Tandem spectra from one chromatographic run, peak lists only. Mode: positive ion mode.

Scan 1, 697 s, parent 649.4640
649.465 100
647.450 67
213.077 25
589.444 15
477.317 14
535.322 14
537.337 11
195.066 10
423.198 10
536.328 9
365.190 8
425.213 6
177.058 6
590.447 5
478.324 4
424.204 4
305.173 3
149.061 3
363.177 3
139.078 3
337.112 3
167.072 3

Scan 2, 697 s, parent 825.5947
825.596 100
477.316 60
334.167 39
770.558 35
658.428 30
486.355 26
332.157 24
270.152 21
314.141 20
768.541 19
821.603 19
251.085 18
184.079 18
371.198 18
478.322 17
661.452 16
350.157 16
479.308 15
487.371 15
504.284 14
286.144 14
769.554 13

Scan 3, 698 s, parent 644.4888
535.325 100
391.281 34
644.487 32
213.076 28
423.199 25
193.050 24
536.330 20
392.288 19
211.059 18
167.071 14
195.066 13
477.323 13
305.175 12
383.214 12
535.404 12
343.203 11
363.175 10
537.344 10
231.091 10
424.207 10
149.061 10
454.331 10

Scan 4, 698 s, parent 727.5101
727.509 100
269.103 86
251.093 70
293.173 52
381.226 41
250.142 38
294.133 30
665.499 29
685.436 29
667.533 27
194.130 26
270.104 26
382.223 25
205.088 25
687.413 24
222.158 21
724.650 20
146.980 19
207.132 19
686.432 19
615.396 19
233.080 18

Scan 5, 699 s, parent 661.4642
661.464 100
658.508 19
269.102 15
489.314 12
477.327 9
378.196 9
659.490 8
549.340 8
207.063 8
183.102 8
189.167 8
437.271 8
322.188 7
205.096 7
233.084 6
353.265 6
490.330 5
326.159 5
152.055 5
438.218 5

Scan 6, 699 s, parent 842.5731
842.578 100
346.166 26
782.543 23
840.619 19
300.156 13
364.175 13
839.607 13
347.168 13
318.174 12
783.573 12
784.567 10
329.161 9
255.149 9
291.127 8
351.109 8
254.153 7
282.150 7
730.455 7
785.593 7
146.981 7
567.567 6
160.967 6

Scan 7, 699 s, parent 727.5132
269.104 100
727.517 73
293.172 37
382.234 36
685.434 31
250.145 30
251.097 28
270.103 27
512.357 24
536.403 24
381.233 17
441.256 16
495.365 16
686.445 15
252.106 15
294.131 14
205.086 14
271.122 14
493.349 14
452.339 13
494.357 13
723.670 13

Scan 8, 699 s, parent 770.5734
663.406 100
770.581 52
184.073 31
164.004 29
307.085 25
767.499 23
137.129 23
535.479 22
241.207 22
767.622 22
155.079 21
239.256 20
462.454 20
273.190 20
766.519 20
325.104 20
381.174 19
679.451 19
551.298 18
645.388 17
588.517 16
263.091 16

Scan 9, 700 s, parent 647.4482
647.451 100
535.324 20
211.062 17
475.303 15
363.180 11
587.431 9
423.198 8
193.048 8
165.057 6
645.492 5
194.130 5
222.162 5
474.297 4
207.138 4
476.305 4
536.329 4
537.332 4
588.434 3
212.063 3
477.313 3
378.281 3
364.186 2

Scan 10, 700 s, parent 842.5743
842.576 100
346.166 18
782.552 14
300.159 12
318.169 11
783.553 8
670.430 6
347.169 6
364.176 6
722.528 5
272.165 5
328.158 5
254.157 4
730.453 4
319.173 3
671.431 3
610.411 3
723.523 3
839.616 3
273.159 3
256.177 2
348.170 2

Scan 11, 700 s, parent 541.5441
541.545 100
359.340 7
300.285 6
517.364 6
317.296 6
314.280 6
331.314 4
524.516 4
335.331 4
523.433 4
311.257 4

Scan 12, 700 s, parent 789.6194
789.620 100
184.072 13
787.579 8
381.222 8
786.601 7
787.533 7
787.699 7
786.483 6
785.479 6
785.582 5
168.076 5
115.119 4
574.388 4

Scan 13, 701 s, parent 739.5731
684.518 100
632.411 97
262.142 87
308.151 82
630.394 66
244.131 60
572.389 52
251.091 44
269.102 42
216.136 40
290.139 38
460.270 33
576.444 28
493.348 26
309.152 23
520.297 21
280.159 20
682.496 20
550.404 20
570.372 19
608.432 19
291.149 19

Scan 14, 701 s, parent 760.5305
760.529 100
757.570 60
758.571 46
548.397 32
282.279 22
281.053 20
436.274 18
600.574 17
432.235 16
565.545 16
536.290 15
429.083 13
149.040 12
648.407 11
756.757 11
300.063 11
758.207 10
503.122 9

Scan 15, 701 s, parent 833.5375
833.538 100
830.579 69
295.119 44
277.108 44
831.580 35
259.096 28
670.630 24
829.598 23
231.103 18
249.112 17
770.541 16
233.118 15
346.168 13
334.166 13
831.710 13
272.172 12
830.697 12
601.377 12
278.114 11
184.075 10
296.121 10
250.122 9

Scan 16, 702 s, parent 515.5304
515.530 100
513.431 10
319.310 9
290.270 7
306.300 7
489.805 5
332.201 5
292.276 4
471.795 4

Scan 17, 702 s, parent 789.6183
789.621 100
184.073 15
787.642 7
168.078 6
787.379 5
345.233 5
786.567 5
787.595 4
617.610 4
785.582 4
787.487 4

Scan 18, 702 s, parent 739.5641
684.516 100
308.150 99
739.556 97
570.376 71
575.426 69
632.416 64
572.394 57
630.394 52
262.145 47
326.160 42
244.132 37
737.540 37
280.157 36
682.501 32
608.410 31
311.110 29
288.123 28
251.093 28
266.139 28
551.410 27
309.158 26
685.523 25

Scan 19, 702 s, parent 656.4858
225.077 100
549.340 67
656.489 62
437.215 47
467.336 30
544.360 29
179.067 19
337.205 18
654.627 18
489.314 17
265.072 17
151.076 16
377.189 16
546.377 14
653.469 14
654.481 14
654.590 14
434.260 13
160.123 12
197.085 11
468.345 11
291.149 11

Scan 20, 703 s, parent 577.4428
577.444 100
295.186 18
575.425 17
296.186 8
237.145 7
574.532 7
295.700 7
535.249 6
535.396 5
574.418 5
536.242 4
207.173 4

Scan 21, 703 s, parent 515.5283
515.528 100
319.313 11
291.279 6
277.259 6
472.415 6
212.240 5
424.394 5
488.494 5
304.275 4
290.273 4
305.297 3

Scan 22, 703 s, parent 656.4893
225.077 100
549.340 79
656.485 74
197.082 39
437.215 38
544.362 30
179.070 27
467.335 26
546.374 25
377.196 24
207.064 19
489.314 18
545.357 18
601.453 15
432.237 14
151.077 11
419.209 10
547.390 10
265.066 9
226.079 8
307.079 8
434.245 7

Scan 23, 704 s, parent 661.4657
661.465 100
225.076 19
549.339 12
489.318 8
601.442 7
658.500 6
207.066 5
437.213 5
659.502 5
377.194 5
550.341 4
179.070 3
490.321 2
602.444 2
161.060 2
226.079 2
546.374 2
197.080 2
551.344 2
189.054 2
265.067 1
208.069 1

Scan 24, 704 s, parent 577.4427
577.443 100
575.423 25
295.192 14
243.087 13
237.140 12
355.209 9
535.223 8
326.269 7
575.378 7
178.151 6
253.145 6
296.184 6
121.092 5
574.373 5
574.433 5
575.533 5

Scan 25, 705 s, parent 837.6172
346.164 100
782.552 74
670.436 49
318.169 49
347.167 48
364.175 46
834.557 44
730.445 44
783.559 41
282.153 31
259.098 31
300.159 29
328.157 29
184.075 28
610.406 26
284.156 26
558.312 24
835.577 24
417.279 20
329.150 20
649.468 19
291.154 19

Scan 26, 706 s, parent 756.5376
756.539 100
320.150 25
696.514 13
584.393 11
644.413 8
256.133 7
321.155 6
302.142 6
472.264 6
697.523 5
274.144 4
585.392 4
292.155 4
122.095 4
645.417 3
473.265 3
303.145 2
754.579 2
360.138 2
317.172 2
246.153 2
532.284 2

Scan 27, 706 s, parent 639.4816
225.076 100
243.086 56
467.337 36
226.080 33
355.211 31
161.060 28
207.067 27
179.071 27
264.122 20
133.065 14
282.136 13
468.340 11
189.054 11
356.216 10
180.073 9
637.605 8
134.070 8
197.083 7
208.064 7
151.072 6
51.035 6
162.067 5

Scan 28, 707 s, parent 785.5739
785.579 100
146.117 72
184.072 40
309.280 34
782.473 31
185.071 28
469.791 28
144.086 25
150.128 25
783.525 22
456.254 19
388.060 18

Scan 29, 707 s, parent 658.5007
225.078 100
658.502 66
489.321 57
601.445 51
207.067 40
549.341 32
546.376 24
377.194 16
602.449 16
179.071 15
226.081 13
161.061 13
490.323 11
437.214 10
547.380 8
434.251 8
189.056 8
550.345 7
243.088 6
133.065 5
467.338 5
378.196 5

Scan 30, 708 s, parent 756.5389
756.539 100
320.150 23
696.517 13
584.392 10
274.145 9
644.415 9
302.140 7
472.267 6
292.154 5
321.153 5
256.134 5
697.519 5
585.395 4
645.415 3
246.150 3
473.270 3
275.148 2
228.139 2
303.141 2
257.139 2
284.130 2
586.399 2

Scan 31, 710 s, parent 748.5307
748.532 100
709.373 28
688.512 27
320.151 22
562.411 20
744.536 17
182.085 15
302.140 15
274.147 14
402.260 13
666.531 12
205.085 11
689.516 11
563.398 11
554.400 11
228.084 11
576.382 10
710.392 10
294.209 10
711.385 10
746.559 10
667.521 9

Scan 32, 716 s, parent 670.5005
670.501 100
558.375 27
446.250 19
559.377 8
447.256 4
334.127 3
560.391 3
337.223 2
163.113 2
429.238 2
193.122 2
391.203 2
472.342 2
316.112 1
569.436 1
193.087 1
177.086 1
428.242 1
448.257 1
668.631 1

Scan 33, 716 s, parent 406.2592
241.156 100
157.102 71
183.120 68
169.104 57
195.116 53
225.163 45
404.205 40
243.218 39
227.141 39
199.146 36
228.152 36
159.080 34
211.147 29
155.088 28
197.134 28
213.126 28
253.162 26

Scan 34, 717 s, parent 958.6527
958.659 100
956.640 44
349.127 28
898.645 16
406.180 14
784.508 13
896.628 10
899.628 10
309.121 10
303.122 10
241.253 8
321.140 8
729.461 8
423.206 8
311.292 7
339.297 7
708.485 7
331.115 7
787.519 7
254.274 7
389.197 7
902.609 7

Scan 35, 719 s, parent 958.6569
958.655 100
956.642 77
349.132 72
367.145 24
331.111 24
898.642 21
388.171 21
955.664 19
406.185 18
897.619 17
350.131 15
423.209 15
360.185 14
901.587 14
838.590 14
316.194 13
314.167 13
899.663 11
786.518 10
405.198 9
841.566 8
842.647 8

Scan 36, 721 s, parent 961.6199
961.624 100
958.660 59
959.662 52
349.128 40
406.188 16
331.118 14
367.140 13
303.125 10
350.127 10
901.598 8
287.122 7
899.632 7
239.113 7
275.126 7
351.136 7
423.203 6
898.641 6
321.134 6
360.187 6
388.179 6
257.114 6
902.605 6

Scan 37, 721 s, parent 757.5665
757.571 100
645.444 20
515.382 16
646.446 15
432.235 13
544.354 8
403.262 7
320.150 6
697.518 6
225.043 6
429.086 6
302.140 6
281.059 6
516.378 6
431.252 5
702.532 5
356.062 5
184.073 5
320.104 4
171.085 4
306.220 4
223.065 4

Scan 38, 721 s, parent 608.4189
608.418 100
605.420 26
606.426 20
404.344 10
605.580 7
606.585 7
595.578 6
355.062 5

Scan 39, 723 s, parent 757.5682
757.575 100
515.385 21
645.447 17
516.384 9
646.450 9
431.252 8
371.102 8
355.068 8
561.386 7
432.238 7
544.367 6
515.304 5
403.258 5
224.070 5
533.326 5
433.248 4
306.210 4
449.262 4
285.013 4
223.066 4
320.113 4
356.071 4

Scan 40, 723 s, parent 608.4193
608.423 100
606.441 12
605.422 12
606.568 4
606.406 4
267.000 4

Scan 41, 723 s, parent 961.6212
961.625 100
958.664 63
959.665 35
349.132 25
901.599 17
899.644 13
350.135 12
303.127 10
367.141 9
388.181 9
331.120 8
902.609 8
406.187 8
789.474 7
423.201 7
259.137 6
275.130 6
285.117 6
332.137 6
903.615 6
842.572 5
843.584 5

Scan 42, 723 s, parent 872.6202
872.628 100
870.612 26
812.599 18
323.115 14
259.096 13
760.499 13
532.323 11
758.467 10
173.097 10
816.567 10
815.567 9
277.108 8
759.486 7
870.718 6
349.236 6
153.056 6
869.583 6
249.118 6
360.141 5
814.619 5
420.212 5
810.568 5

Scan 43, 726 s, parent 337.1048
337.104 100
87.018 9
263.112 8
334.160 6
335.192 6

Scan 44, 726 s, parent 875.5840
875.583 100
872.615 56
873.620 36
323.113 24
815.552 19
305.102 17
871.609 10
259.098 9
362.157 9
812.591 8
816.565 8
813.600 7
316.147 7
277.105 7
703.434 6
231.099 6
700.474 6
445.252 5
274.148 5
379.169 5
300.154 4
756.540 4

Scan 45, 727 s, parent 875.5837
875.587 100
872.624 49
323.115 32
873.630 31
305.106 23
815.566 19
816.572 10
259.095 8
287.090 8
813.602 8
817.579 7
812.601 7
277.110 6
324.120 6
703.439 6
379.180 6
306.108 6
380.179 5
871.616 5
700.474 5
760.491 5
763.460 5

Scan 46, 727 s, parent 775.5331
775.538 100
267.087 23
663.405 21
665.419 13
285.096 11
718.532 9
391.285 8
257.108 8
773.518 8
717.534 7
221.077 6
772.596 6
535.286 6
265.073 6
239.093 5
195.103 5
222.083 5
773.559 5
716.524 5
589.342 5
142.932 5
605.406 5

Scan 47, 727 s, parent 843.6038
843.610 100
731.475 24
783.589 17
785.593 13
435.287 9
841.659 9
306.204 8
565.425 8
323.161 8
463.332 8
841.225 8
671.470 8
840.683 8
296.158 7
762.621 7
184.081 7
567.576 6
407.285 6
471.274 6
389.276 6
840.745 5
518.280 5

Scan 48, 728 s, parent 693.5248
693.529 100
411.270 7
689.497 7
691.512 6
390.238 6
421.316 6
412.272 5

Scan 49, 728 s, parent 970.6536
970.662 100
400.180 11
372.182 9
387.261 9
910.657 9
419.184 9
498.314 9
122.095 8
418.184 8
124.113 8
798.508 8
351.118 8
474.257 8
326.183 7
775.548 6
404.211 5
799.557 5

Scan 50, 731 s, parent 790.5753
790.576 100
548.390 25
678.457 23
235.096 13
679.476 13
348.177 12
184.073 10
578.384 10
549.386 8
124.086 8
788.215 8
623.537 7
788.632 7
788.539 7
520.344 7
787.045 6
323.121 6
787.565 6
786.552 6
577.363 5

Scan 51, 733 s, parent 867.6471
812.595 100
865.632 90
813.613 65
316.156 51
519.361 50
810.586 44
360.142 44
378.150 43
362.160 41
864.684 37
758.494 35
314.131 34
760.506 34
510.330 34
436.260 31
554.868 30
231.100 28
486.358 28
318.184 28
531.518 28
757.174 28
207.123 27

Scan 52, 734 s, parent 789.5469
789.548 100
787.591 20
786.581 20
677.429 17
279.085 16
235.102 11
617.409 11
729.522 9
184.072 8
785.555 7
618.407 7
679.435 7
786.691 6
786.042 6
548.396 6
731.515 6
678.441 5
674.460 5
675.472 5
280.094 5
436.155 5
730.521 5

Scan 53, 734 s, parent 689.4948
689.495 100
687.519 23
577.366 22
465.243 15
578.373 10
403.245 9
336.118 8
686.434 7
466.246 7
579.373 6
600.397 6
687.586 5
447.226 4
686.353 4

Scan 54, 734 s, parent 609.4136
609.418 100
441.221 4
607.459 3
596.591 3
385.350 3
607.527 2

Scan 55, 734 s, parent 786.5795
786.583 100
677.423 35
784.561 33
279.088 24
678.451 18
729.531 16
674.450 15
565.297 13
617.400 13
235.097 12
409.183 12
184.076 11
678.425 11
236.099 10
461.320 9
562.341 9
675.452 9
566.317 8
122.097 8
506.302 8
730.531 8
280.085 8

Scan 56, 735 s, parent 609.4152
609.416 100
369.208 2
441.229 2
532.303 1
607.427 1
91.004 1
569.468 1
221.128 1
596.615 1
606.398 1
606.578 1
590.430 1

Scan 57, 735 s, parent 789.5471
789.549 100
786.583 24
787.587 14
677.424 12
279.088 11
678.427 9
565.298 8
617.409 6
184.076 6
679.451 6
505.277 5
235.095 5
674.451 5
207.103 4
730.544 4
233.082 3
280.092 3
734.493 3
729.533 3
618.395 3
297.100 3
566.303 3

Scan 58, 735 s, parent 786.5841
786.585 100
279.087 57
677.422 39
674.463 26
235.096 26
784.565 22
617.409 20
730.529 18
729.525 17
565.301 15
678.428 12
297.095 11
595.425 10
261.077 10
561.346 9
609.403 9
784.139 9
317.178 8
333.206 7
217.091 7
548.393 7
207.097 7

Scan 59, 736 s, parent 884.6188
884.623 100
824.609 17
392.176 9
374.157 8
556.351 8
712.474 8
284.162 8
882.632 7
772.497 7
448.241 7
207.135 7
793.495 7
774.507 6
881.607 6
882.701 6
256.164 5
217.103 5
375.165 5
826.590 5
328.150 5
601.372 4

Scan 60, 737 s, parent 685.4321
685.437 100
577.375 52
465.232 35
578.379 31
667.515 31
577.450 24
619.445 23
107.971 20
683.547 20
683.611 19
239.062 19
269.212 18
353.124 18
427.267 18
579.387 18
195.066 16
425.265 16

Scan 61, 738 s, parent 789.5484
789.547 100
279.086 20
729.527 14
297.098 10
617.401 9
677.420 7
786.581 7
730.529 6
618.402 6
787.587 5
235.097 5
207.103 4
678.421 4
505.276 4
261.075 3
251.090 3
280.089 3
353.158 3
189.091 3
674.458 3
233.081 2
217.086 2

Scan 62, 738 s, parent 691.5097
691.506 100
689.495 46
579.383 21
467.260 13
580.387 9
577.372 8
465.245 6
449.260 4
578.369 4
355.140 3
581.386 3
505.303 2
533.370 2
578.636 2

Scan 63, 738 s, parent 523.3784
523.377 100
267.267 12
371.341 8

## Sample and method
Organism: Tunicata
Acquired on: Bruker Maxis qTOF
Preparation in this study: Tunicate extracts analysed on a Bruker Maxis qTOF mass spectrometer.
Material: tunicate extract
Setting: South Africa marine collection
Method: Bruker Maxis qTOF
Dataset: South African Tunicate Collection
